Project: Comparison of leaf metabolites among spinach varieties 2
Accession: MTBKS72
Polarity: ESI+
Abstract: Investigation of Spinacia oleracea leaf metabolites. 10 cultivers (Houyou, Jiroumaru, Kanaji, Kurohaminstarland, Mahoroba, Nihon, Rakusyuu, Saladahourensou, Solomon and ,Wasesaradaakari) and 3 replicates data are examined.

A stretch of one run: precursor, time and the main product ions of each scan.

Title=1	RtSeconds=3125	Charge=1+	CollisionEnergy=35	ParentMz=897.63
mass | Int. (%)
468.34 | 22
490.31 | 28
588.61 | 30
644.59 | 43
663.38 | 100
697.58 | 40
783.21 | 100
785.86 | 31
812.41 | 29
822.22 | 37
848.57 | 37
860.85 | 34
866.25 | 56
880.43 | 30
$$$$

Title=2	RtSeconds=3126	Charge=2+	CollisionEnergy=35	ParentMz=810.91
mass | Int. (%)
666.06 | 11
680.06 | 55
680.98 | 6
722.46 | 11
723.20 | 5
736.59 | 100
737.38 | 17
788.12 | 16
793.26 | 7
794.01 | 5
1065.50 | 8
1164.57 | 17
1165.48 | 12
1221.59 | 8
$$$$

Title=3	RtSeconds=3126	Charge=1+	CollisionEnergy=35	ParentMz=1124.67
mass | Int. (%)
863.54 | 2
864.56 | 2
898.62 | 2
994.66 | 7
995.73 | 6
1037.72 | 4
1038.68 | 4
1065.69 | 83
1066.67 | 100
1067.64 | 3
1095.68 | 3
1096.79 | 4
1105.68 | 19
1106.71 | 26
$$$$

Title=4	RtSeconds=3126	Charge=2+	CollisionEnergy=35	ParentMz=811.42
mass | Int. (%)
665.81 | 6
666.54 | 12
680.14 | 51
680.92 | 13
722.79 | 12
728.06 | 8
736.74 | 100
737.52 | 24
788.27 | 21
788.99 | 6
794.04 | 6
1066.56 | 7
1164.62 | 11
1165.59 | 15
$$$$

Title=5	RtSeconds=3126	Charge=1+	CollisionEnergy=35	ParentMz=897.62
mass | Int. (%)
341.50 | 37
421.05 | 35
569.76 | 14
609.45 | 48
614.60 | 12
616.25 | 17
619.44 | 22
637.73 | 13
784.64 | 58
799.60 | 18
821.60 | 32
839.66 | 17
865.72 | 100
879.71 | 47
$$$$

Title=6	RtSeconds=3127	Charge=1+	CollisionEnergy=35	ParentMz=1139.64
mass | Int. (%)
914.66 | 1
1010.57 | 4
1053.62 | 3
1081.56 | 100
1082.54 | 2
1111.58 | 3
1121.62 | 37
$$$$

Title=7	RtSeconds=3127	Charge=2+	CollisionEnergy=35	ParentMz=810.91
mass | Int. (%)
666.09 | 12
679.84 | 26
680.47 | 26
722.31 | 8
723.02 | 7
736.56 | 100
737.55 | 8
787.90 | 11
788.71 | 11
793.25 | 9
1065.47 | 6
1164.56 | 17
1165.70 | 11
1221.61 | 6
$$$$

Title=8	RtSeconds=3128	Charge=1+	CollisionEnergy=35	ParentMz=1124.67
mass | Int. (%)
863.42 | 2
864.55 | 2
899.61 | 2
994.60 | 6
995.72 | 7
1037.68 | 3
1038.64 | 4
1065.70 | 81
1066.65 | 100
1067.66 | 2
1095.73 | 3
1096.82 | 4
1105.69 | 16
1106.70 | 25
$$$$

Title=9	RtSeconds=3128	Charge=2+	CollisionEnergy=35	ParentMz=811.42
mass | Int. (%)
666.62 | 9
680.26 | 43
680.99 | 16
723.02 | 13
736.40 | 18
737.05 | 100
788.27 | 17
789.09 | 9
793.66 | 8
802.05 | 8
1066.48 | 7
1164.54 | 10
1165.59 | 16
1222.60 | 7
$$$$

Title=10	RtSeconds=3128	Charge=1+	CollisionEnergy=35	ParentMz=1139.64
mass | Int. (%)
879.47 | 1
914.55 | 1
1010.57 | 4
1053.60 | 3
1081.60 | 100
1082.66 | 2
1111.57 | 3
1121.64 | 36
$$$$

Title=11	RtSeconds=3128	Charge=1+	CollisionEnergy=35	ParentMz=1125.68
mass | Int. (%)
865.68 | 2
899.63 | 2
995.51 | 9
996.72 | 7
1038.68 | 3
1039.62 | 5
1063.78 | 2
1066.63 | 99
1067.67 | 100
1068.50 | 2
1096.76 | 4
1097.82 | 4
1106.68 | 23
1107.70 | 29
$$$$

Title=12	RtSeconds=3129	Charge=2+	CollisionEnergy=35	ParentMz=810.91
mass | Int. (%)
665.92 | 8
666.66 | 6
680.12 | 52
680.96 | 5
722.68 | 12
736.61 | 100
737.54 | 9
788.14 | 20
793.27 | 8
801.68 | 6
1065.48 | 8
1164.54 | 16
1165.57 | 10
1221.58 | 8
$$$$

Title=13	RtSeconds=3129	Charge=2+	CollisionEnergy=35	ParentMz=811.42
mass | Int. (%)
666.10 | 9
680.12 | 46
681.07 | 9
722.37 | 4
723.14 | 8
736.61 | 100
737.43 | 19
788.21 | 19
793.28 | 9
801.78 | 7
1065.56 | 7
1164.55 | 16
1165.57 | 11
1221.52 | 6
$$$$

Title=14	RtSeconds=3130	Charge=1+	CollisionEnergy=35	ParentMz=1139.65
mass | Int. (%)
914.62 | 1
1010.70 | 4
1053.57 | 3
1077.74 | 1
1081.58 | 100
1082.66 | 3
1111.73 | 2
1121.62 | 38
$$$$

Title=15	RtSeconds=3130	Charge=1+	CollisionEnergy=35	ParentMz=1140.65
mass | Int. (%)
879.53 | 1
880.68 | 1
914.47 | 1
915.66 | 1
1010.63 | 4
1011.64 | 3
1053.54 | 2
1054.62 | 3
1081.61 | 99
1082.60 | 100
1111.64 | 4
1112.70 | 3
1121.64 | 34
1122.65 | 40
$$$$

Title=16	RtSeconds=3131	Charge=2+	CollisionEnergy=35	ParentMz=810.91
mass | Int. (%)
666.08 | 14
680.09 | 49
681.10 | 4
722.35 | 6
723.01 | 7
727.72 | 5
736.57 | 100
737.42 | 12
788.07 | 21
793.23 | 9
1065.52 | 7
1164.52 | 16
1165.54 | 13
1221.60 | 8
$$$$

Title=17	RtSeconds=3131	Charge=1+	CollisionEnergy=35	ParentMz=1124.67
mass | Int. (%)
863.55 | 1
864.54 | 2
899.67 | 2
994.59 | 5
995.57 | 6
1037.81 | 2
1038.68 | 3
1065.65 | 60
1066.65 | 100
1067.71 | 2
1095.63 | 2
1096.75 | 4
1105.80 | 13
1106.72 | 23
$$$$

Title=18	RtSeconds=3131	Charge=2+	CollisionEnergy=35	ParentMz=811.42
mass | Int. (%)
666.50 | 12
680.22 | 39
681.04 | 12
722.88 | 10
727.99 | 4
736.96 | 100
738.00 | 4
788.35 | 14
794.07 | 6
1065.51 | 4
1066.52 | 6
1164.46 | 5
1165.53 | 15
1222.62 | 5
$$$$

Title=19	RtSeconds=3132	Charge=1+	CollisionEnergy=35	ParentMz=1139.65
mass | Int. (%)
914.63 | 1
1010.54 | 4
1053.59 | 3
1081.57 | 100
1082.61 | 3
1111.71 | 3
1121.07 | 4
1121.67 | 36
$$$$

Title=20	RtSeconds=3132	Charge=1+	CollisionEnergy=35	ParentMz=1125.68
mass | Int. (%)
864.57 | 2
865.49 | 2
995.50 | 8
996.64 | 7
1038.66 | 3
1039.68 | 4
1062.59 | 1
1066.07 | 18
1066.71 | 76
1067.66 | 100
1096.69 | 3
1097.69 | 4
1106.70 | 20
1107.79 | 27
$$$$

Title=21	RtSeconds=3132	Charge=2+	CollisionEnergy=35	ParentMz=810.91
mass | Int. (%)
666.06 | 22
680.06 | 88
680.98 | 11
722.69 | 24
736.34 | 100
737.04 | 90
788.20 | 30
789.05 | 7
793.00 | 9
1065.48 | 11
1164.51 | 26
1165.56 | 18
1221.52 | 10
1222.58 | 8
$$$$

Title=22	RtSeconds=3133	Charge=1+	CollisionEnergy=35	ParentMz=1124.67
mass | Int. (%)
863.57 | 2
864.58 | 2
899.59 | 1
994.69 | 8
995.68 | 6
1037.74 | 3
1038.67 | 3
1062.81 | 2
1065.69 | 100
1066.66 | 94
1095.68 | 4
1096.78 | 3
1105.70 | 22
1106.70 | 21
$$$$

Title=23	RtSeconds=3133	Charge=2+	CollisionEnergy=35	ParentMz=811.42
mass | Int. (%)
666.25 | 13
679.80 | 12
680.47 | 53
722.95 | 15
736.45 | 28
737.05 | 100
788.51 | 22
793.72 | 11
802.20 | 8
995.57 | 5
1066.55 | 8
1164.55 | 11
1165.57 | 21
1222.63 | 8
$$$$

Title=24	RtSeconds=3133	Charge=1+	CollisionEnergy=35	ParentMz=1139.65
mass | Int. (%)
879.47 | 1
914.43 | 1
1010.67 | 3
1053.65 | 3
1081.59 | 100
1082.57 | 3
1111.59 | 2
1121.57 | 34
1122.56 | 1
$$$$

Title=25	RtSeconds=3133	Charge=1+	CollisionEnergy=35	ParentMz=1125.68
mass | Int. (%)
864.59 | 2
899.69 | 1
994.59 | 1
995.65 | 7
996.64 | 6
1038.75 | 3
1039.70 | 3
1062.74 | 1
1066.61 | 100
1067.67 | 80
1096.76 | 3
1097.72 | 3
1106.66 | 24
1107.66 | 22
$$$$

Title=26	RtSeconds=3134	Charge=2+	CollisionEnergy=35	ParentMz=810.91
mass | Int. (%)
666.11 | 14
679.88 | 30
680.54 | 24
722.65 | 13
728.13 | 4
736.59 | 100
737.47 | 10
788.05 | 20
793.36 | 8
801.74 | 5
1065.55 | 9
1164.60 | 18
1165.58 | 8
1221.56 | 7
$$$$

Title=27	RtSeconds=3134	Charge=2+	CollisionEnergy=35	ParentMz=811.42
mass | Int. (%)
666.17 | 10
679.83 | 13
680.59 | 41
722.80 | 12
736.84 | 100
788.30 | 17
789.14 | 6
793.19 | 5
1065.51 | 5
1066.56 | 6
1164.62 | 12
1165.61 | 12
1166.54 | 5
1222.69 | 6
$$$$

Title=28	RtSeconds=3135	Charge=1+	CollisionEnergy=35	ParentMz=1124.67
mass | Int. (%)
864.59 | 2
899.60 | 2
949.66 | 1
994.56 | 5
995.62 | 8
1037.66 | 2
1038.64 | 5
1062.69 | 1
1065.63 | 59
1066.62 | 100
1067.64 | 2
1096.58 | 5
1105.68 | 13
1106.69 | 27
$$$$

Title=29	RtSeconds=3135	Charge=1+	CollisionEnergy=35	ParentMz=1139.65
mass | Int. (%)
879.49 | 1
914.48 | 2
1010.53 | 4
1053.63 | 3
1081.56 | 100
1082.59 | 2
1111.64 | 3
1121.62 | 39
$$$$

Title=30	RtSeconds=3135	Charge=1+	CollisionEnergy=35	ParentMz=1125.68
mass | Int. (%)
864.51 | 2
865.50 | 2
899.58 | 2
995.66 | 8
996.70 | 7
1038.74 | 4
1039.77 | 4
1066.04 | 18
1066.72 | 100
1067.66 | 98
1096.76 | 4
1097.69 | 3
1106.68 | 24
1107.69 | 25
$$$$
